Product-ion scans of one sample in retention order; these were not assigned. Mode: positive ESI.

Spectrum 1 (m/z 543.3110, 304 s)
# top
150.001	201.123	215.139	229.117	263.136	518.225	534.194
# high
126.020	148.002	175.118	197.131	258.103	355.258	462.268	486.250	516.184	536.197	536.236

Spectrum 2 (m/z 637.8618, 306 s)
# top
199.180	227.175
# high
110.072	120.080	136.075	171.149	175.115	187.142	211.142	229.114	233.165	235.109	247.113	256.138	263.138	326.241	327.241	344.188

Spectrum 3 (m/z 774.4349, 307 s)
# top
462.266	480.275
# high
126.021	337.251	355.263	463.267	481.279
# mid
159.116	161.131	208.063	229.154	319.240	338.254	356.266	450.266	464.265	482.275	498.285

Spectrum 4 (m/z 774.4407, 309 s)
# top
462.266	480.277
# high
126.022	337.251	355.262	463.268	481.278
# mid
159.115	161.133	208.064	229.152	319.240	338.254	356.263	464.264	482.276	498.285	499.288

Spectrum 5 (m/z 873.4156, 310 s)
# top
215.139	388.098	501.184	572.216	643.252
# high
231.063	337.255	462.266	473.186	480.277	502.185	573.217
# mid
120.078	126.021	273.070	426.195	481.277	644.249

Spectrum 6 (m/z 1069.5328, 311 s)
# top
480.277	500.215	518.225	979.474	997.488	998.501
# high
462.260	481.275	501.209	502.210	534.223	536.237	538.283	811.889	980.484	999.498	1015.493	1069.543

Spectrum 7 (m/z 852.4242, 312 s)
# top
126.023	186.085	242.114	430.209	556.247	574.259	687.340	852.420
# high
120.080	215.138	217.132	245.129	319.174	361.183	478.258	496.264	669.335	708.371

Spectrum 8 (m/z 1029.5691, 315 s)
# top
478.262	496.272
# high
335.237	460.250	480.274	497.275	514.283	515.285
# mid
126.022	336.240	353.246	461.256	462.264	479.266	481.276	498.275	499.278	516.285

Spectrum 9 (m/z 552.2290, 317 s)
# top
552.230
# mid
120.079	159.092	201.124	534.214	535.220	536.241
# low
129.104	141.103	177.100	183.114	183.147	216.136	226.117	279.167	516.266	518.230	544.234

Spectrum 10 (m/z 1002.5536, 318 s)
# top
159.091	373.187	410.242	496.271	536.262	744.392	782.407	913.512	1002.547
# high
120.078	315.168	335.234	537.268	669.335	687.345	744.899	745.405	783.428

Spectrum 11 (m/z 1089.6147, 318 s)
# top
516.302	1089.617
# high
120.080	213.161	298.175	360.226	362.171	478.255	514.254	517.308	536.262	574.317	631.331	758.415	853.476	871.487	972.542	1087.486

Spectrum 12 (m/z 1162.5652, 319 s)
# top
496.269	601.232	714.314	732.325	733.325	845.408	916.440	1162.567
# high
173.128	201.124	286.141	316.147	544.203	619.240	704.324	715.314	846.403	1045.476

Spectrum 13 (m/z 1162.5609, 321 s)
# top
173.125	187.105	201.122	460.248	478.263	732.321	845.410	1162.566
# high
129.102	479.267	496.262	601.227	714.315	733.343	780.656	898.425	904.448	916.443

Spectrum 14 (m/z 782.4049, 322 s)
# top
120.079	129.102	130.088	136.074	159.118	173.129	185.165	187.070	187.144	201.123	211.136	240.128	242.152	244.093	244.131	470.260	478.259	569.363

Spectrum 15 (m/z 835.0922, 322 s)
# top
203.103
# mid
120.081	129.101	204.105	341.143	350.171	642.231
# low
102.055	185.092	213.087	215.137	217.080	227.175	242.151	327.129	578.787	737.305	755.318

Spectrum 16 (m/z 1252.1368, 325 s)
# top
993.926	1252.139
# high
179.047	201.125	203.102	260.108	350.172	425.234	451.222	492.218	492.257	514.175	993.438	994.440	994.958	1077.075	1151.587	1249.749

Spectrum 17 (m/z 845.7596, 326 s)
# top
129.102	187.144	260.106
# high
102.057	120.079	136.075	149.074	186.125	201.122	215.140	229.120	243.080	243.134	261.158	373.189	669.406	732.950	797.474

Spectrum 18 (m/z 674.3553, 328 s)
# top
120.080	136.074	201.123	235.146	263.139	313.156
# high
129.102	130.062	159.090	169.128	173.130	185.127	187.140	219.148	229.119	264.145	284.121	362.208

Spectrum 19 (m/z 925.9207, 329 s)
# top
129.102	187.144	244.093	260.107	316.115
# high
104.052	120.079	149.074	201.122	215.140	229.118	243.131	300.119	373.188	375.752	387.188	415.182	514.248

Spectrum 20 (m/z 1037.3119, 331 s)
# top
129.101	260.106	373.190
# high
104.052	149.074	187.143	215.139	229.119	243.134	261.108	344.179	383.155	500.355	501.296	613.436	619.326	674.887	1017.057

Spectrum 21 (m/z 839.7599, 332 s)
# top
217.122	485.307	750.397	750.898
# high
120.079	129.102	157.132	159.090	173.127	218.124	226.119	245.129	260.105	260.197	402.177	501.241	614.326	751.392

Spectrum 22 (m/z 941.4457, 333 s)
# top
201.125	260.108	314.169	792.391
# high
120.083	129.103	215.140	229.117	244.137	399.254	428.255	431.198	515.191	530.258	558.292	629.327	630.330	941.441

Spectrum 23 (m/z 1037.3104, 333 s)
# top
260.105
# high
129.101	149.073	187.144	215.136	243.081	344.181	373.186	374.194
# mid
201.122	229.116	242.149	243.134	300.121	328.222	443.253	613.439	750.491

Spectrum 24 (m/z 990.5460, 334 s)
# top
129.100	403.195	566.265
# high
120.079	136.072	138.060	187.109	201.121	226.113	227.178	260.109	284.139	326.244	362.206	404.193	489.309	588.376	990.559

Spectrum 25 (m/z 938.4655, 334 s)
# top
129.101	402.198
# high
104.052	110.072	136.076	143.118	157.098	187.144	201.088	201.122	218.116	243.138	260.106	295.142	373.192	384.190	403.204	486.255

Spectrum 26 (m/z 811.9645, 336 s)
# top
120.080	129.101	130.049	136.076	147.078	183.149	193.107	242.148	260.157	269.103	458.259
# high
187.144	199.110	211.142	215.141	217.083	260.107	294.184

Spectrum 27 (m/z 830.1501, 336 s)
# top
110.071	129.101	214.156	215.138	260.104
# high
104.054	120.082	136.076	149.075	169.135	187.142	212.102	217.134	233.158	337.253	371.239	462.264	463.266

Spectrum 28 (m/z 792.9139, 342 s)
# top
462.265	500.213
# high
337.250	463.268	480.274	501.214	538.275
# mid
126.022	227.142	319.242	338.254	464.270	498.284	518.222	520.269	554.245	555.244	560.256

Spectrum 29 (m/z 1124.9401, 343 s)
# top
952.845	953.177	953.514	953.850
# high
462.265	954.175	954.510
# mid
260.194	284.086	337.250	463.270	464.275	480.273	642.234	852.815	853.147	905.483	947.501

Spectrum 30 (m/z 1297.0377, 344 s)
# top
462.265	952.846	953.177	953.514	953.849
# high
463.272	480.274	498.288	538.278	1031.588
# mid
337.250	464.268	481.279	516.297	954.175	954.497	1032.592	1053.565

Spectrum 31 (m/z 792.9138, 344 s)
# top
462.264
# high
337.250	463.269	480.276	500.213	538.276	554.241
# mid
208.064	319.241	338.255	464.265	498.284	501.217	502.257	518.224	520.264	555.248	560.255

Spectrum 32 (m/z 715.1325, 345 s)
# top
120.081	129.101	136.074	341.144	462.273	557.360
# high
102.056	141.064	167.081	185.094	199.180	213.086	227.170	230.076	230.118	298.178	411.262	558.366

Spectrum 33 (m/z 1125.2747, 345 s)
# top
462.266	952.839	953.180	953.514
# high
129.101	337.253	463.268	480.274	498.285	520.264	538.279	907.454	953.845	954.176
# mid
227.145	338.258	905.481	952.497

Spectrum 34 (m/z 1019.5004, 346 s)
# top
462.264
# high
337.250	463.268	464.271	480.276	481.280	498.285	890.424	890.936
# mid
120.082	126.021	483.271	516.297	517.302	520.273	538.282	890.179	890.678

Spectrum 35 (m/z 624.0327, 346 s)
# top
622.029
# mid
540.006
# low
455.984	475.991	477.988	558.014

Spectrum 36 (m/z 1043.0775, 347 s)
# top
462.266	538.277
# high
337.253	463.268	480.277	481.279	498.287	516.297	520.268	539.282
# mid
413.260	464.265	465.274	499.295	502.258	540.275	1031.581	1032.590

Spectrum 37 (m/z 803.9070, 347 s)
# top
462.264
# high
337.250	338.254	463.267	480.273	538.275	554.248
# mid
319.241	464.264	481.276	482.273	498.283	499.291	500.210	516.183	518.190	520.264	536.194

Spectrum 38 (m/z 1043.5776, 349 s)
# top
462.266	480.276	538.279
# high
337.251	463.269	481.278	498.289	520.269	539.282
# mid
227.141	319.238	413.261	464.265	484.243	499.292	516.300	1031.583	1032.589

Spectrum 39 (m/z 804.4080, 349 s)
# top
462.265
# high
129.103	319.238	337.253	463.270	464.261	480.276	538.280	554.242
# mid
208.062	227.179	395.262	413.258	481.274	516.182	518.188	520.272	534.201

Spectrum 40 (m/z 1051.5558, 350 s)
# top
462.265	538.279
# high
337.253	463.269	480.277	520.269	539.283
# mid
120.081	319.238	413.268	464.268	481.279	498.287	500.216	502.257	554.247	560.255	1031.574

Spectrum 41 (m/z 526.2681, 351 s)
# top
148.004	337.252	413.267	462.264	484.243	502.259
# high
126.022	227.141	319.243	338.253	395.258	414.261	463.272	474.241	474.747	475.240	503.259	520.267

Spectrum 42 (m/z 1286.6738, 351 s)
# top
462.267
# high
337.250	463.262	480.276	498.285	511.269	516.293	538.279	560.265	640.307	771.399	772.405	1031.588	1286.683
# mid
284.139	383.209	384.198	482.280

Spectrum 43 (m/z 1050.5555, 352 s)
# top
462.266	538.279
# high
337.251	413.266	463.269	464.262	480.279	498.289	502.254	520.266	539.280
# mid
143.081	227.144	319.244	338.257	481.278	484.244	560.257

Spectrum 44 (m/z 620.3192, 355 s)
# top
540.005
# high
393.970	413.978	455.983	475.993	477.988	558.015
# mid
269.935	289.945	311.949	331.954	351.959	353.955	372.164	415.971	457.983	478.989	541.006

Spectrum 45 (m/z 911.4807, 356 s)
# top
120.079	215.101	362.171	462.267
# high
129.102	187.108	221.129	245.189	279.170	337.251	363.173	419.230	429.268	475.250	615.310	633.316	762.378	911.486

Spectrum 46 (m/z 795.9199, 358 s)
# top
263.137	419.229	504.317	532.313
# high
120.081	129.103	159.092	173.125	187.144	201.121	221.129	231.096	249.123	337.249	374.239	462.260	520.247	554.245

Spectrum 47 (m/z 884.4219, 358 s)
# top
120.080	129.102	136.077	159.091	270.112	293.115	462.263	463.266	673.395	674.394
# high
173.128	201.123	229.119	263.137	267.104	272.161	521.288	586.362

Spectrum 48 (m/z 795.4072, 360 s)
# top
120.080	129.102	230.117	250.124	263.137	419.232	504.319	532.307	554.243
# high
136.073	143.081	159.090	173.123	199.110	231.101	242.150	317.187	359.206

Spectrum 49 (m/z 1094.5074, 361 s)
# top
229.154
# high
120.083	129.102	136.074	171.109	199.102	201.126	213.087	243.112	334.137	453.206	554.242	579.300	619.307	659.339	880.684	921.080	1094.515

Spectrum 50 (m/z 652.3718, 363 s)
# top
263.139
# high
110.071	129.101	264.140	412.292	580.384
# mid
120.081	169.096	173.130	183.113	201.121	233.165	244.166	301.130	357.224	384.293	453.793	572.307

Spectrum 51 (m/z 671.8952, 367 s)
# top
120.079	129.103	136.074	155.081	159.112	187.143	671.888
# high
101.065	141.104	173.127	187.115	215.134	217.086	229.153	263.144	343.162	497.325	635.332

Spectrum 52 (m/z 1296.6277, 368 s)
# top
110.072	120.080	129.100	187.106	191.117	1296.628
# high
136.074	216.096	219.113	309.258	475.281	555.675	660.982	694.349	694.630	707.005	1262.623	1290.258

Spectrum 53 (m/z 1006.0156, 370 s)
# top
120.079	129.102	172.106	400.179
# high
155.079	200.104	201.120	243.130	342.200	343.158	372.184	440.178	471.259	475.286	1000.227	1000.491	1004.478	1006.030

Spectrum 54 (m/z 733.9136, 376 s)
# top
215.139
# high
120.079	129.103	136.075	211.143	272.126	310.213
# mid
155.078	201.118	216.142	231.116	244.128	246.093	328.222	385.208	423.296	454.243	482.220

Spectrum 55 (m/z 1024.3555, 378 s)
# top
120.082	136.075	189.088	217.080
# high
129.102	144.067	173.054	199.100	245.127	249.126	278.108	302.113	319.195	450.240	581.272	709.339	778.387	955.474

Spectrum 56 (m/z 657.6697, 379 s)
# top
120.080	159.093	233.166	412.289
# high
110.071	129.101	187.140	204.132	227.097	234.173	254.118	270.141	348.159	413.295	472.245	571.323	603.312	655.290

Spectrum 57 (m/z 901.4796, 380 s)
# top
120.080	129.102	136.074	229.120
# high
110.072	159.090	173.128	195.112	200.139	201.124	215.135	240.135	243.132	249.120	288.146	315.174	397.185	450.756

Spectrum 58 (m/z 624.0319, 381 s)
# top
622.029
# mid
477.988	540.005
# low
393.970	455.988	475.992	558.016	624.032

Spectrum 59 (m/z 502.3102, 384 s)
# top
502.311
# high
173.134
# mid
139.998	145.106	147.114	149.117	159.114	161.131	187.145	189.160	211.147	215.142	413.264	465.303	467.311	468.318	484.316	485.293

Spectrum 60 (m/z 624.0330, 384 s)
# top
622.027
# mid
477.987	540.005
# low
393.969	415.970	455.984	475.991	541.008	558.015	624.032

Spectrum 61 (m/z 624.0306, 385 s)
# top
622.027
# mid
477.987	540.005	558.014
# low
331.952	393.971	455.986	475.990

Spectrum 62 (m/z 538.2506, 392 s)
# top
538.248
# high
502.227	520.236	536.227
# mid
491.302	495.313	503.219	504.243	518.212	521.231	529.744
# low
89.105	146.077	285.067	306.128	388.695	423.691	519.208

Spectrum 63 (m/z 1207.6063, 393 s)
# top
129.103	130.064	159.091	619.292	1207.613
# high
120.079	136.073	183.115	204.133	288.102	447.251	464.287	486.266	505.195	544.265	670.349	1019.910	1059.501

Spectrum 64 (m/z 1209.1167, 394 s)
# top
129.102	159.090	1207.610
# high
110.069	130.063	136.075	187.111	204.131	229.112	229.159	315.124	464.279	465.281	514.197	538.250	544.267	619.310	888.526

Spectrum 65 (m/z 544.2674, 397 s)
# top
544.265
# high
339.268	508.242	526.257
# mid
129.099	211.150	223.992	242.005	506.242	510.244	520.206	521.241	523.225	524.234	527.251	538.239	541.252	542.249

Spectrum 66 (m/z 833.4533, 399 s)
# top
120.081	276.132	464.280
# high
101.068	129.102	136.075	155.082	159.111	183.146	201.123	215.142	226.115	231.110	259.102	302.125	429.261	457.195	463.766

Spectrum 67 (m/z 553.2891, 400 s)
# top
538.245	553.292
# high
105.068	119.082	129.101	144.103	159.113	457.333	539.251
# mid
173.123	201.164	297.207	331.188	377.265	476.327	511.295	517.222	520.211

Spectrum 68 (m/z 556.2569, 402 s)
# top
538.254
# high
130.087	145.109	147.118	166.077	305.175	457.323	475.336	476.338	482.205	499.346	518.203	519.196	520.237	539.258	540.244	554.313	556.256

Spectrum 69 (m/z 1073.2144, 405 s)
# top
120.079	129.101	136.075	159.094	464.281
# high
110.069	130.065	173.127	187.148	201.128	269.119	314.140	339.265	538.249	544.266	820.058	826.085	901.988

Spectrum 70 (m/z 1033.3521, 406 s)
# top
120.080	129.102	130.064	136.076	159.092	173.128	464.280
# high
110.070	132.079	201.123	211.145	212.102	217.079	235.104	465.285	538.246	544.260	913.468

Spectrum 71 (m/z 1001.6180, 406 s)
# top
464.280	465.287
# high
120.080	129.100	136.073	159.088	173.130	216.098	482.289	500.299	538.253
# mid
110.072	197.127	201.121	314.137	329.181	483.288	544.274

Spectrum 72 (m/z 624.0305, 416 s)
# top
622.028
# mid
477.990	540.005
# low
393.970	455.985	475.992	541.007	558.014	624.029

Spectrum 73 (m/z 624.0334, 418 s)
# top
622.029
# mid
477.988	540.005	558.016
# low
393.970	455.988	475.993	541.006	624.032

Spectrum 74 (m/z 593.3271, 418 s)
# top
180.101
# high
181.106	303.171	304.176	343.162	462.268
# mid
120.080	126.019	197.080	199.149	208.065	209.128	317.220	319.242	337.256	344.170	444.264	468.255

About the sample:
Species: Mus musculus
Mass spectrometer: maXis
Preparation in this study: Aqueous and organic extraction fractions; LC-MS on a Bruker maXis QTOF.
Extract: aqueous
Dataset: Mouse dataset
Accession: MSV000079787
